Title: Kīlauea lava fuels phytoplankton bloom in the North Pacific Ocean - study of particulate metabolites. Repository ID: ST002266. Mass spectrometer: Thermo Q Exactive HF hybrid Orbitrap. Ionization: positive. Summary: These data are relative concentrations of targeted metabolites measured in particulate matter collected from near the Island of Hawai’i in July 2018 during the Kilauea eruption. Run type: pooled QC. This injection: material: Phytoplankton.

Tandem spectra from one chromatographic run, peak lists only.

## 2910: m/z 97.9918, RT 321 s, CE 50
STRONG (over 10%): 56.9655

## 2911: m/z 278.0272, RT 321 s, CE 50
STRONG (over 10%): 56.9655; 84.9603; 231.9950; 250.0056
WEAK (up to 10%): 73.9920; 76.0444; 101.9325; 102.9705; 166.0171; 184.8766; 213.9844; 230.8814; 268.0163; 273.0213

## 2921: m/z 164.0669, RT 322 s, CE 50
STRONG (over 10%): 82.0144; 100.0248; 118.0352
WEAK (up to 10%): 80.9214; 80.9456; 105.0340; 116.9663; 117.0701; 122.0194; 123.0402; 135.0439; 139.9865; 141.0248; 141.0510

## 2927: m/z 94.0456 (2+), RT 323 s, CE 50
STRONG (over 10%): 71.0298; 80.0350
WEAK (up to 10%): 62.0245; 82.5377; 100.0248

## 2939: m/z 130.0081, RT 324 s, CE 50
STRONG (over 10%): 78.9977; 97.0081; 120.0238
WEAK (up to 10%): 55.9352; 60.9873; 88.9531; 125.0027

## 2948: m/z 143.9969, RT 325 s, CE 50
STRONG (over 10%): 78.9977; 84.9603; 97.0081; 120.0238; 137.9980
WEAK (up to 10%): 58.0455; 69.9302; 76.9885; 88.0762; 116.9721; 119.9882; 121.0271

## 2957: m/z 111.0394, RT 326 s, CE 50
STRONG (over 10%): 87.0046; 88.0048; 96.0098; 97.0100
WEAK (up to 10%): 72.9378; 77.9993

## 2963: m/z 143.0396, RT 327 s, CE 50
STRONG (over 10%): 56.9430; 72.9378; 90.9482; 97.0080; 113.9639; 118.9676; 120.0238; 131.9743
WEAK (up to 10%): 59.9310; 78.9976; 102.0134; 119.9878; 137.9977; 143.0394

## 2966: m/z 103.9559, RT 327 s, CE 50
STRONG (over 10%): 58.0659; 60.9585; 62.9298; 81.0148; 90.0200; 97.0080
WEAK (up to 10%): 58.9614; 59.0757; 60.0450; 60.0815; 76.1041; 99.0038

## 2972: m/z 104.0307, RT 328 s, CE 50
STRONG (over 10%): 58.0659; 60.9584; 62.9298; 97.0080
WEAK (up to 10%): 58.9615; 60.0815; 61.0405; 63.0004; 72.0094; 80.0165; 81.0148; 90.0200; 95.9684

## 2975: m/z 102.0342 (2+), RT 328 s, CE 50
STRONG (over 10%): 56.9655; 67.5106; 70.0133; 76.5158; 79.0185; 88.0237
WEAK (up to 10%): 58.5053; 59.0611; 60.9584; 78.9976; 90.5263; 97.0080; 97.0288; 99.5314

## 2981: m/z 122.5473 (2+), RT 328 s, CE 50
STRONG (over 10%): 82.0144; 94.0657; 100.0248; 118.0352; 222.7185
WEAK (up to 10%): 62.5194; 63.3103; 95.0499; 104.9648; 105.0340; 140.4984; 163.2909; 190.3285; 222.7059

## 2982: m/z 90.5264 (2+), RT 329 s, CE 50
STRONG (over 10%): 56.9656; 67.5106; 76.5158; 79.0185; 87.0046; 88.0237; 113.9640
WEAK (up to 10%): 58.5053; 72.0814; 72.9378; 90.5264; 96.0097; 131.9743

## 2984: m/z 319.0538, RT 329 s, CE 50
STRONG (over 10%): 219.8864; 219.8998; 231.9949; 250.0057
WEAK (up to 10%): 50.9956; 74.9315; 80.9484; 127.9419; 128.0203; 160.9866; 213.9841; 229.0121; 262.8824; 313.3145

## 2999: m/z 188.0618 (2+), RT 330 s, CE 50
STRONG (over 10%): 55.9352; 57.0707; 231.9951; 250.0056
WEAK (up to 10%): 56.9656; 73.9921; 88.0222; 90.9481; 128.9509; 134.5120; 213.9846; 219.5420; 255.0117; 268.0163

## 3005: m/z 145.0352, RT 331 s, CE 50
STRONG (over 10%): 62.9298; 121.9663; 122.0194
WEAK (up to 10%): 97.0081; 103.9560

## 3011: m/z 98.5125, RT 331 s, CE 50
STRONG (over 10%): 56.9655
WEAK (up to 10%): 87.0046

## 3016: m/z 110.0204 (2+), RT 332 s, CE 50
STRONG (over 10%): 87.0046; 96.0098; 113.9640; 131.9743
WEAK (up to 10%): 67.0550; 77.9993; 81.0705; 86.0069; 86.5061; 98.5124; 100.0248; 105.0038; 217.3262; 217.3394

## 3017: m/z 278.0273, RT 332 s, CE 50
STRONG (over 10%): 56.9655; 84.9603; 231.9949; 250.0055
WEAK (up to 10%): 73.9920; 101.9326; 195.9738; 213.9842; 221.9914; 230.8813; 255.0112; 268.0162; 273.0215

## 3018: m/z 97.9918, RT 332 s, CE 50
STRONG (over 10%): 56.9655

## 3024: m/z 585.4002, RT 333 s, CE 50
STRONG (over 10%): 67.0549; 79.0549; 81.0705; 83.0497; 91.0547; 93.0703; 95.0860; 105.0704; 119.0858; 133.1015; 145.1011; 423.7735; 423.8083; 548.7053

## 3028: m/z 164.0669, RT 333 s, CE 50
STRONG (over 10%): 82.0144; 100.0248; 105.0338; 118.0351
WEAK (up to 10%): 80.9216; 80.9456; 116.9663; 117.0699; 122.0195; 123.0404; 135.0445; 139.9817; 145.0649

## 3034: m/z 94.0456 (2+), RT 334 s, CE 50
STRONG (over 10%): 71.0298; 80.0350
WEAK (up to 10%): 62.0245; 82.5377; 100.0248

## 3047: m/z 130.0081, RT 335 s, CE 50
STRONG (over 10%): 78.9977; 97.0080; 120.0238
WEAK (up to 10%): 55.9352; 60.9872; 88.9532; 125.0027

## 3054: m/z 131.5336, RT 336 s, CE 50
STRONG (over 10%): 71.9299; 72.9377; 89.9404; 90.9037; 97.0081; 99.0037; 107.9507; 122.0195; 125.9611
WEAK (up to 10%): 78.9977; 80.9933; 90.9482; 103.0076; 104.0089

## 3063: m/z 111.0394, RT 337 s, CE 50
STRONG (over 10%): 87.0046; 88.0048; 96.0098; 97.0100
WEAK (up to 10%): 68.9829; 77.9994; 79.0185; 100.0248; 105.0037; 106.0153

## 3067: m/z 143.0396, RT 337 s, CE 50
STRONG (over 10%): 56.9430; 72.9378; 90.9482; 97.0080; 113.9640; 118.9675; 120.0238; 131.9743
WEAK (up to 10%): 59.9309; 60.9512; 60.9871; 78.9976; 137.9983; 143.0397

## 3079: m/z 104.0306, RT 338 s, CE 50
STRONG (over 10%): 58.0659; 60.9584; 62.9298; 81.0149; 90.0200; 97.0080
WEAK (up to 10%): 58.9616; 60.0450; 65.8880; 80.0163; 86.0606; 86.9572; 87.9014; 89.0215

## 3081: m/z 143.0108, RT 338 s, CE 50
STRONG (over 10%): 56.9430; 72.9378; 78.9976; 90.9482; 97.0080; 113.9639; 118.9676; 120.0238; 131.9743
WEAK (up to 10%): 59.9310; 60.9585; 96.0529; 119.9880; 137.9984

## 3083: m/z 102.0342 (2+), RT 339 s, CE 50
STRONG (over 10%): 56.9655; 67.5106; 70.0132; 76.5158; 79.0185; 88.0237; 97.0080
WEAK (up to 10%): 58.5053; 59.0611; 60.9584; 78.9976; 90.5263; 97.0288; 99.5316

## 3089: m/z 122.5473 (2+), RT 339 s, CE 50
STRONG (over 10%): 82.0144; 94.0655; 100.0248; 118.0352; 222.7124
WEAK (up to 10%): 51.1328; 52.6132; 58.4479; 80.0502; 82.7169; 100.8990; 110.8695; 221.7451; 223.2676

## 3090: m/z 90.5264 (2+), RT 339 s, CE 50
STRONG (over 10%): 56.9655; 67.5106; 76.5158; 79.0185; 87.0045; 88.0237; 113.9639
WEAK (up to 10%): 58.5054; 70.0133; 72.0815; 131.9745

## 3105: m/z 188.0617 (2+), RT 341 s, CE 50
STRONG (over 10%): 57.0707; 231.9950; 250.0056
WEAK (up to 10%): 55.9352; 90.9484; 123.9456; 125.5068; 128.9511; 134.5119; 213.9850; 219.5302; 219.5437; 255.0115; 273.0219

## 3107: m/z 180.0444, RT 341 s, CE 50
STRONG (over 10%): 56.9656
WEAK (up to 10%): 57.0706; 81.0707; 96.9382; 97.9919; 102.9486; 114.9486; 120.0527; 128.9512; 132.9589; 140.9511; 141.9591; 142.9672; 155.9748

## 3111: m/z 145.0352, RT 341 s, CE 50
STRONG (over 10%): 62.9298; 121.9663; 122.0194
WEAK (up to 10%): 97.0081; 103.9559

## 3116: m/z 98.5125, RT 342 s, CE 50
STRONG (over 10%): 56.9655
WEAK (up to 10%): 87.0046

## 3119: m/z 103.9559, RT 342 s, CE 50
STRONG (over 10%): 58.0659; 60.9584; 62.9298; 81.0147; 97.0081
WEAK (up to 10%): 56.9655; 58.9615; 78.9976; 80.0165; 89.0216; 90.0201

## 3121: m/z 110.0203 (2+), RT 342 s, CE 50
STRONG (over 10%): 87.0046; 96.0098; 113.9639; 131.9744
WEAK (up to 10%): 67.0549; 77.9994; 86.0070; 86.5061; 98.5125; 105.0036; 217.3277; 217.3411

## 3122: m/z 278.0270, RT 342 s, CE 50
STRONG (over 10%): 56.9656; 84.9603; 231.9950; 250.0055
WEAK (up to 10%): 73.9919; 101.9324; 102.9706; 213.9846; 221.9861; 230.8815; 235.1690; 255.0111; 268.0158; 273.0211

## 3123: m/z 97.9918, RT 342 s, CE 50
STRONG (over 10%): 56.9655

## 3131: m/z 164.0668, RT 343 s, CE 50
STRONG (over 10%): 82.0144; 100.0248; 118.0352
WEAK (up to 10%): 80.9215; 80.9456; 97.0079; 105.0340; 116.9666; 122.0196; 123.0405; 139.9818

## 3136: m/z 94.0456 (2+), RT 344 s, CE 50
STRONG (over 10%): 71.0298; 80.0350; 82.5376
WEAK (up to 10%): 62.0245; 91.5428; 100.0247

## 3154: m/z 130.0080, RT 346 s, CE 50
STRONG (over 10%): 78.9977; 97.0080; 120.0238
WEAK (up to 10%): 55.9352; 60.9872; 88.9532; 102.0135; 125.0028

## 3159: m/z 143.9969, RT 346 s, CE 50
STRONG (over 10%): 78.9976; 84.9603; 97.0080; 120.0239
WEAK (up to 10%): 60.9871; 88.0761; 99.1243; 120.9653; 123.9104

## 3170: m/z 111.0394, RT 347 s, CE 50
STRONG (over 10%): 87.0046; 88.0047; 96.0098; 97.0099
WEAK (up to 10%): 77.9994

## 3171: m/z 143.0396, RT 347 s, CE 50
STRONG (over 10%): 56.9430; 72.9378; 90.9481; 97.0080; 113.9639; 118.9676; 120.0237; 131.9743
WEAK (up to 10%): 59.9310; 60.9584; 60.9872; 78.9976; 119.9878; 137.9984

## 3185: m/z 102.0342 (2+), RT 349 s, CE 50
STRONG (over 10%): 56.9655; 58.5053; 67.5105; 70.0132; 76.5158; 79.0184; 88.0237; 97.0081
WEAK (up to 10%): 59.0610; 60.9583; 78.9976; 90.5263; 97.0290; 99.5314

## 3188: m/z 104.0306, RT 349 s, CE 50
STRONG (over 10%): 58.0659; 60.9584; 62.9298; 81.0148; 90.0201; 97.0080
WEAK (up to 10%): 56.9654; 58.9615; 60.0451; 60.0816; 63.9055; 64.9092

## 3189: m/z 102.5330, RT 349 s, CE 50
STRONG (over 10%): 56.9655; 70.0132; 79.0184; 88.0236; 97.0081
WEAK (up to 10%): 60.9584; 78.9976; 97.0287

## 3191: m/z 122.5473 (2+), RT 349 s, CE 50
STRONG (over 10%): 82.0144; 94.0656; 100.0248; 118.0352; 218.5734
WEAK (up to 10%): 50.7767; 54.3330; 78.9907; 79.0549; 105.0339; 113.4401; 150.4301; 160.0183; 181.4673

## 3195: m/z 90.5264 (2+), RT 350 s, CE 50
STRONG (over 10%): 56.9655; 67.5105; 76.5157; 79.0184; 87.0044; 88.0236
WEAK (up to 10%): 58.5053; 59.6077; 68.8915; 71.0447; 72.0815; 113.9640; 126.8678; 131.9744

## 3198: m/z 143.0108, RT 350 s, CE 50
STRONG (over 10%): 56.9429; 72.9378; 90.9482; 97.0080; 113.9639; 118.9676; 120.0238; 131.9743
WEAK (up to 10%): 59.9310; 60.9513; 60.9584; 78.9976; 119.9880; 137.9982

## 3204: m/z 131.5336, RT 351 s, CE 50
STRONG (over 10%): 71.9299; 89.9403; 90.9037; 97.0080; 99.0036; 107.9507; 122.0194; 125.9611
WEAK (up to 10%): 72.9377; 78.9977; 83.9068; 89.9068; 90.9481; 91.0546

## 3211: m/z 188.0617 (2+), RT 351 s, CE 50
STRONG (over 10%): 55.9351; 57.0706; 219.5351; 231.9949; 250.0055
WEAK (up to 10%): 88.0221; 90.9483; 105.9351; 123.9455; 128.9509; 213.9845; 255.0111; 268.0158; 273.0211

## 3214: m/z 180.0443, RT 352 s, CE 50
STRONG (over 10%): 56.9655; 97.9918
WEAK (up to 10%): 57.0706; 84.9381; 96.9380; 102.9485; 114.9484; 119.9513; 120.0526; 128.9510; 132.9588; 141.9591; 155.9747; 164.0404

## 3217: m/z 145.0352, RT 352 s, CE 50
STRONG (over 10%): 62.9297; 121.9663; 122.0194
WEAK (up to 10%): 103.9559

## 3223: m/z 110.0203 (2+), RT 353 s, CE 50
STRONG (over 10%): 87.0046; 96.0098; 113.9639; 131.9742
WEAK (up to 10%): 77.9994; 81.0704; 86.0069; 98.5124

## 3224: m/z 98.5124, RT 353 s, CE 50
STRONG (over 10%): 56.9655
WEAK (up to 10%): 87.0045

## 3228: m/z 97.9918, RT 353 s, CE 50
STRONG (over 10%): 56.9655

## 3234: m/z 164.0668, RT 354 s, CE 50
STRONG (over 10%): 82.0144; 100.0248; 118.0351
WEAK (up to 10%): 97.0079; 105.0339; 116.9662; 122.0194; 123.0404; 139.9857; 141.0509; 145.0647

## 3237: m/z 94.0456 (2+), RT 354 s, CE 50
STRONG (over 10%): 71.0297; 80.0350; 82.5376
WEAK (up to 10%): 62.0245; 91.5429; 100.0247

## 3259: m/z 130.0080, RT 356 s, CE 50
STRONG (over 10%): 78.9977; 97.0081; 120.0238
WEAK (up to 10%): 55.9352; 88.9531; 102.0135

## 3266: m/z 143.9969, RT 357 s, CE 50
STRONG (over 10%): 78.9976; 84.9603; 97.0081; 120.0238
WEAK (up to 10%): 66.9486; 84.9627; 88.0762; 105.9597

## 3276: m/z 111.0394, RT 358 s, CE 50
STRONG (over 10%): 87.0046; 88.0047; 96.0098; 97.0100
WEAK (up to 10%): 77.9993; 79.0185; 88.0237

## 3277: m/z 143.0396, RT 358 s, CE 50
STRONG (over 10%): 56.9430; 72.9378; 97.0081; 113.9639; 118.9675; 120.0237; 131.9742
WEAK (up to 10%): 59.9310; 60.9871; 78.9978; 90.9482; 95.0498; 119.9877; 137.9986

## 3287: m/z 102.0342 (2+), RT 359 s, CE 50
STRONG (over 10%): 56.9655; 67.5105; 70.0132; 76.5158; 79.0185; 88.0237
WEAK (up to 10%): 58.5053; 59.0611; 60.9584; 78.9977; 90.5265; 97.0081; 97.0289; 99.5316

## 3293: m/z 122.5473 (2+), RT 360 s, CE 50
STRONG (over 10%): 82.0143; 94.0655; 100.0248; 118.0351; 218.7374; 218.7505
WEAK (up to 10%): 56.3626; 81.2837; 118.5959; 136.9210; 168.9598; 170.9646; 206.1527; 210.4763

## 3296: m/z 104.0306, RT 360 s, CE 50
STRONG (over 10%): 58.0659; 60.9584; 62.9298; 81.0148; 90.0201; 97.0081
WEAK (up to 10%): 50.0494; 52.9937; 58.9615; 60.0450; 60.0815; 78.9976; 80.0162

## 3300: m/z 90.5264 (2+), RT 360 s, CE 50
STRONG (over 10%): 56.9655; 67.5106; 76.5158; 79.0185; 87.0046; 88.0237; 113.9639
WEAK (up to 10%): 56.4004; 56.6503; 58.5053; 72.0814; 96.0097; 99.5314; 131.9743

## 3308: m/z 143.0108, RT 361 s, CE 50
STRONG (over 10%): 56.9430; 72.9378; 90.9483; 97.0081; 113.9640; 118.9676; 120.0238; 131.9743
WEAK (up to 10%): 59.9311; 60.9585; 78.9977; 96.0530; 119.9881; 137.9983

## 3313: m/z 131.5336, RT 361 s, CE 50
STRONG (over 10%): 71.9299; 72.9378; 89.9404; 90.9037; 97.0081; 99.0037; 107.9508; 122.0194; 125.9611
WEAK (up to 10%): 78.9975; 80.9931; 89.9069; 108.9580

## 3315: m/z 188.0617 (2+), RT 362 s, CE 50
STRONG (over 10%): 55.9351; 57.0706; 219.5321; 231.9949; 250.0056
WEAK (up to 10%): 90.9481; 105.9351; 113.9638; 118.9677; 134.5117; 137.0144; 213.9845; 255.0112; 268.0157

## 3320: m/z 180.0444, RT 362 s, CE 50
STRONG (over 10%): 56.9655; 97.9919
WEAK (up to 10%): 91.0548; 95.0497; 96.9381; 102.9487; 114.9486; 116.0024; 120.0527; 128.9512; 132.9588; 133.0842; 155.9750; 164.0406

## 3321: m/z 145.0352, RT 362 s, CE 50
STRONG (over 10%): 62.9298; 121.9663; 122.0194
WEAK (up to 10%): 97.0081; 103.9560

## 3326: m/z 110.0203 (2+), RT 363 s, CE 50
STRONG (over 10%): 87.0045; 96.0097; 98.5124; 113.9639; 131.9743
WEAK (up to 10%): 67.0548; 77.9993; 86.0069; 86.5062; 105.0036; 220.4645; 220.4778

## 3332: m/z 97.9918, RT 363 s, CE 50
STRONG (over 10%): 56.9655

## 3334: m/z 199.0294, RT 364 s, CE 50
STRONG (over 10%): 74.9315; 125.0027
WEAK (up to 10%): 74.0971; 95.0497; 97.0080; 100.0761; 106.9923; 115.9577; 133.9681; 151.9786; 174.9851

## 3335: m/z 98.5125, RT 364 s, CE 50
STRONG (over 10%): 56.9655
WEAK (up to 10%): 87.0046

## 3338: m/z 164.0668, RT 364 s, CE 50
STRONG (over 10%): 82.0144; 100.0248; 118.0352
WEAK (up to 10%): 80.9456; 97.0080; 105.0339; 116.9665; 117.0703; 122.0194; 123.0406; 139.9815; 139.9867; 141.0511

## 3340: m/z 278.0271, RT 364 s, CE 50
STRONG (over 10%): 56.9655; 84.9602; 231.9950; 250.0056
WEAK (up to 10%): 73.9920; 166.8644; 184.8763; 187.0282; 213.9851; 230.8815; 248.8925; 255.0116; 268.0159; 273.0223

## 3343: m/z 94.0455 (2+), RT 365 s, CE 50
STRONG (over 10%): 71.0297; 80.0350; 82.5377
WEAK (up to 10%): 62.0245; 91.5429; 100.0247

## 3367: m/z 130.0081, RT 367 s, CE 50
STRONG (over 10%): 78.9977; 97.0081; 120.0238
WEAK (up to 10%): 55.9351; 60.9872; 88.9531

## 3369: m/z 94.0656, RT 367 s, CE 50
STRONG (over 10%): 71.0298; 80.0350; 94.0656
WEAK (up to 10%): 62.0246

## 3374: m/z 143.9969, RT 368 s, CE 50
STRONG (over 10%): 78.9977; 84.9603; 88.0762; 97.0080; 120.0238
WEAK (up to 10%): 53.0343; 60.9585; 60.9872; 90.0592; 101.9506; 102.0136; 108.0457

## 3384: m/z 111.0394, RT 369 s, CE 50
STRONG (over 10%): 87.0046; 88.0048; 96.0098; 97.0100
WEAK (up to 10%): 77.9994; 79.0185

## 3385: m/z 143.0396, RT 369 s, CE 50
STRONG (over 10%): 56.9430; 72.9378; 78.9976; 97.0080; 113.9639; 118.9675; 120.0238; 131.9744
WEAK (up to 10%): 59.9309; 60.9584; 90.9482; 102.0134; 119.9879; 137.9978

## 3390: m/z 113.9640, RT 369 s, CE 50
STRONG (over 10%): 72.9378; 90.9482; 113.9639
WEAK (up to 10%): 69.0705; 71.9409; 79.0548; 96.0813; 108.9586

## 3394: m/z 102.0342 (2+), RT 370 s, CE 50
STRONG (over 10%): 56.9655; 67.5105; 70.0132; 76.5158; 79.0184; 88.0237
WEAK (up to 10%): 58.5053; 59.0611; 60.9584; 78.9976; 90.5263; 97.0080; 97.0288; 99.5315

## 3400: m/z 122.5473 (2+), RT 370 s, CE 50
STRONG (over 10%): 82.0144; 94.0658; 100.0248; 118.0352; 218.7313; 218.7443
WEAK (up to 10%): 50.3649; 53.1722; 53.7626; 61.0281; 65.6195; 81.5892; 108.5060; 134.2350

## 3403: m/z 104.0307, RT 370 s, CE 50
STRONG (over 10%): 58.0659; 60.9585; 62.9298; 81.0148; 90.0200; 97.0080
WEAK (up to 10%): 53.0051; 56.9655; 58.9616; 59.9616; 74.0005; 78.9976; 80.0163; 88.8758

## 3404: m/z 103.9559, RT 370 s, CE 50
STRONG (over 10%): 58.0659; 60.9584; 62.9298; 81.0149; 97.0081
WEAK (up to 10%): 57.0548; 58.9615; 60.0452; 60.0816; 90.0200
